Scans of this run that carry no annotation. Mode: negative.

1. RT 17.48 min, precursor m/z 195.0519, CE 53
strong (above 15% of base peak): 53.0615, 55.0635, 71.0249, 91.9918, 112.9394

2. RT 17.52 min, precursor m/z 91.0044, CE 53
strong (above 15% of base peak): 50.3545, 55.0594, 58.5249, 64.0204, 64.8286, 77.1942, 79.6780, 82.9426

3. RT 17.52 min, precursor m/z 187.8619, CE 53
strong (above 15% of base peak): 61.9884, 141.8694, 159.8799
weak (below 15%): 91.9904

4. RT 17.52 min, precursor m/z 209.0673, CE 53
strong (above 15% of base peak): 54.2356, 55.2011, 74.1359, 82.5611, 139.5017, 168.0288

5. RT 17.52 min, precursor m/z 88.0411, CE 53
strong (above 15% of base peak): 60.0763, 66.4424, 68.8226, 88.0411

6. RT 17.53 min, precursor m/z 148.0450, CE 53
strong (above 15% of base peak): 50.6960, 52.8013, 78.0313, 86.7187, 91.1065, 91.9905, 137.4625

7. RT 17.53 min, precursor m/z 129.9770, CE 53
strong (above 15% of base peak): 61.9884
weak (below 15%): 88.0411, 91.9900

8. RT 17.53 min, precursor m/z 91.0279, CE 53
strong (above 15% of base peak): 51.8105, 67.3299, 78.9018

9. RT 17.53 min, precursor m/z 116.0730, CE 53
strong (above 15% of base peak): 51.3511, 54.1690, 55.9853, 73.3557, 86.6500, 86.9128, 91.1411

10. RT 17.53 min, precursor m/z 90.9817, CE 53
strong (above 15% of base peak): 50.0961, 63.9679

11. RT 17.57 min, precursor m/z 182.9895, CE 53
strong (above 15% of base peak): 68.9958, 112.9871

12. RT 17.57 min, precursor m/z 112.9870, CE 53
strong (above 15% of base peak): 68.9959

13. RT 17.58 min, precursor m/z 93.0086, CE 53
strong (above 15% of base peak): 50.8168, 86.7271

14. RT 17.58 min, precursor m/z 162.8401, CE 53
strong (above 15% of base peak): 61.9883, 62.0529, 91.9912, 162.8406

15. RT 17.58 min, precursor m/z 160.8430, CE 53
strong (above 15% of base peak): 160.8436
weak (below 15%): 51.8164, 60.6068, 64.2700, 71.9944, 72.8535, 99.6516

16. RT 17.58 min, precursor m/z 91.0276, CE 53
strong (above 15% of base peak): 50.6853, 57.2936, 62.3697

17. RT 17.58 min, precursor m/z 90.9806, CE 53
strong (above 15% of base peak): 58.6139, 60.0074, 60.0579, 62.7282, 64.8483

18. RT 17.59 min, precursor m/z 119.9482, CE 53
strong (above 15% of base peak): 61.9883
weak (below 15%): 57.3216, 58.1973, 60.4334, 76.6120, 80.2356, 97.4885, 102.4777

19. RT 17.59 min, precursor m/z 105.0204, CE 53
strong (above 15% of base peak): 59.0138, 105.0204
weak (below 15%): 58.7640, 63.3928, 77.9908, 84.6475, 101.4035

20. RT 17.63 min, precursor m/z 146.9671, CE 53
strong (above 15% of base peak): 61.9884

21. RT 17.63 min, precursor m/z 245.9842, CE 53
strong (above 15% of base peak): 61.9884
weak (below 15%): 91.9909

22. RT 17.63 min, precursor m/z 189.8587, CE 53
strong (above 15% of base peak): 61.9883, 143.8666, 161.8771
weak (below 15%): 101.9849, 118.9995, 122.8394, 174.7995

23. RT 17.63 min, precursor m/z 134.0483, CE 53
strong (above 15% of base peak): 76.1028, 92.0262, 107.0377, 121.0196, 134.0486

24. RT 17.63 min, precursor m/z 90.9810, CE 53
strong (above 15% of base peak): 53.9553, 55.5260, 55.7875, 59.9805, 68.9803

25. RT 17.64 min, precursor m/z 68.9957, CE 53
strong (above 15% of base peak): 50.4395, 51.1112, 51.8764, 56.0237, 64.4444

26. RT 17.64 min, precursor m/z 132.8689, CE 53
strong (above 15% of base peak): 68.9959, 71.0142, 91.9943, 115.0050, 132.8694

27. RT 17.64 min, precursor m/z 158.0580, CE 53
strong (above 15% of base peak): 61.9884, 112.0528
weak (below 15%): 97.9668, 124.0567

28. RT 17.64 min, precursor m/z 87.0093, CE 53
strong (above 15% of base peak): 54.1288, 63.5550, 69.1398, 72.3076, 87.0092

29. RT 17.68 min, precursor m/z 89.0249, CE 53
strong (above 15% of base peak): 89.0251
weak (below 15%): 71.0141, 75.9260, 87.0093

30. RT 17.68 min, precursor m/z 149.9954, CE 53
strong (above 15% of base peak): 51.1923, 53.5637, 60.8955, 61.3511, 65.9093, 71.8729, 83.6135, 119.5822, 122.2779

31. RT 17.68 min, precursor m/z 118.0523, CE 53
strong (above 15% of base peak): 56.1405, 70.3133, 72.0095, 74.0251, 79.3265, 81.2022, 88.3927, 89.7183, 91.9905

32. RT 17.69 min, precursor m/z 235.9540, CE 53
strong (above 15% of base peak): 61.9883
weak (below 15%): 73.8986, 76.8968, 91.9906

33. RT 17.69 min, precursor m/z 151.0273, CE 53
strong (above 15% of base peak): 50.9821, 55.0237, 91.9917, 108.0218, 131.0401, 151.0279

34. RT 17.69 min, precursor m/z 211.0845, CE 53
strong (above 15% of base peak): 68.9958, 71.1900, 91.9903, 178.1599

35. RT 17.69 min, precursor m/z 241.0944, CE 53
strong (above 15% of base peak): 66.0001, 130.9375, 150.9172, 238.2079

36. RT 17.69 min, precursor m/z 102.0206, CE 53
strong (above 15% of base peak): 80.4212, 82.4816, 86.7056, 86.8150, 88.6686, 90.4287, 90.7388, 98.7368

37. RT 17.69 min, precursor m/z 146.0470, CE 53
strong (above 15% of base peak): 61.9883, 70.7301, 91.9919, 105.6642, 121.5793, 121.5884, 127.2922

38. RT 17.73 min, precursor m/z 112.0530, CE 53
strong (above 15% of base peak): 112.0531
weak (below 15%): 50.4101, 53.9068, 58.1699, 86.1290

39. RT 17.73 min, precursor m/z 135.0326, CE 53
strong (above 15% of base peak): 65.0146, 66.0098, 89.0252, 92.0263, 135.0329
weak (below 15%): 91.9901

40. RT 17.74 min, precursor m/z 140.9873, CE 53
strong (above 15% of base peak): 75.3261, 87.4412, 90.5426, 91.9886

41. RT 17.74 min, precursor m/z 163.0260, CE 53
strong (above 15% of base peak): 50.9452, 54.9580, 61.9884, 84.9815, 91.9893, 92.0022, 131.9056

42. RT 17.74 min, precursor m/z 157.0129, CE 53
strong (above 15% of base peak): 55.3915, 89.0250, 91.9924, 103.0332, 127.3875

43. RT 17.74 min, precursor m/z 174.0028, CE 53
strong (above 15% of base peak): 61.9883
weak (below 15%): 57.5020, 77.5618, 91.9896, 115.1625, 127.8134, 141.1441, 146.3970

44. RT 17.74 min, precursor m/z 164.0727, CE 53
strong (above 15% of base peak): 66.6950, 76.8099, 83.1547, 89.9923, 91.9904, 95.6714, 138.7522

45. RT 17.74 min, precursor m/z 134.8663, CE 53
strong (above 15% of base peak): 65.0145, 66.0099, 89.0251, 92.0262, 134.8668
weak (below 15%): 68.0738, 129.9107

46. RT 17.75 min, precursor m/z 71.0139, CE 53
strong (above 15% of base peak): 71.0140
weak (below 15%): 69.8784

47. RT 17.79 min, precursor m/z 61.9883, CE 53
strong (above 15% of base peak): 61.9883

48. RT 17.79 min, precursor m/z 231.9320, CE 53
strong (above 15% of base peak): 52.5307, 54.4758, 61.9886, 62.7288, 78.2002, 84.2781, 99.9270, 105.9336, 146.7740, 192.4920, 195.6379

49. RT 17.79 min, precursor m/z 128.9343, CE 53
strong (above 15% of base peak): 84.9438, 91.9900

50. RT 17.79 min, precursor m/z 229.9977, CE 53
strong (above 15% of base peak): 68.9958, 69.9992, 112.9870, 113.9901
weak (below 15%): 76.0192, 127.0430

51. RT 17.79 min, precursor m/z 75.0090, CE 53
strong (above 15% of base peak): 75.0091
weak (below 15%): 58.1760, 62.2448, 62.4507, 64.4779, 64.5584, 69.9961

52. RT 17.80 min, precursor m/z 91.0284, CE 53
strong (above 15% of base peak): 57.8477, 60.1868, 62.9821, 77.7805, 87.1965

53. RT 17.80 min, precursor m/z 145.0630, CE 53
strong (above 15% of base peak): 101.0620, 101.0733, 125.0641, 145.0633

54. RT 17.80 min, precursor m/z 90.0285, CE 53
strong (above 15% of base peak): 56.5690, 57.4909, 76.5645, 79.2780, 81.2703, 81.8876, 84.0653, 90.0287

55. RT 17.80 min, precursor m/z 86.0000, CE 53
strong (above 15% of base peak): 86.0003

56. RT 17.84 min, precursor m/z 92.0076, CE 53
strong (above 15% of base peak): 51.4165, 52.3756, 54.2899, 55.7579, 67.9465, 73.0596

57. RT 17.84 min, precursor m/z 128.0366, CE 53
strong (above 15% of base peak): 128.0368
weak (below 15%): 102.0445, 105.9823, 106.8699

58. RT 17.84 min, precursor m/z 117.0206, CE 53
strong (above 15% of base peak): 73.0297, 84.7375, 92.3940, 117.0211
weak (below 15%): 50.6624, 103.7521, 109.8515

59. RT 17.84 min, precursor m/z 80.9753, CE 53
strong (above 15% of base peak): 50.3422, 51.1938, 51.3665, 51.4341, 53.3578, 58.8540, 68.1489, 68.8612

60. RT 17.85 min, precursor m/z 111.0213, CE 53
strong (above 15% of base peak): 51.9498, 53.9510, 54.9856, 78.9599, 87.0800, 91.9915, 107.9975, 111.0219

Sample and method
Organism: Mus musculus
Instrument: Thermo Q Exactive Orbitrap
Study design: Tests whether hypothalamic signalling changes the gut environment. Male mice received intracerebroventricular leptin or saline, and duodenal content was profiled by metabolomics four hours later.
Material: duodenum intestinal content
Treatment: vehicle (saline)
Time: 4 h after injection
This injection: sample source: Intestinal content; chromatography: HILIC; Merck SeQuant ZIC-HILIC (150 x 2.1 mm, 5 µm)
Data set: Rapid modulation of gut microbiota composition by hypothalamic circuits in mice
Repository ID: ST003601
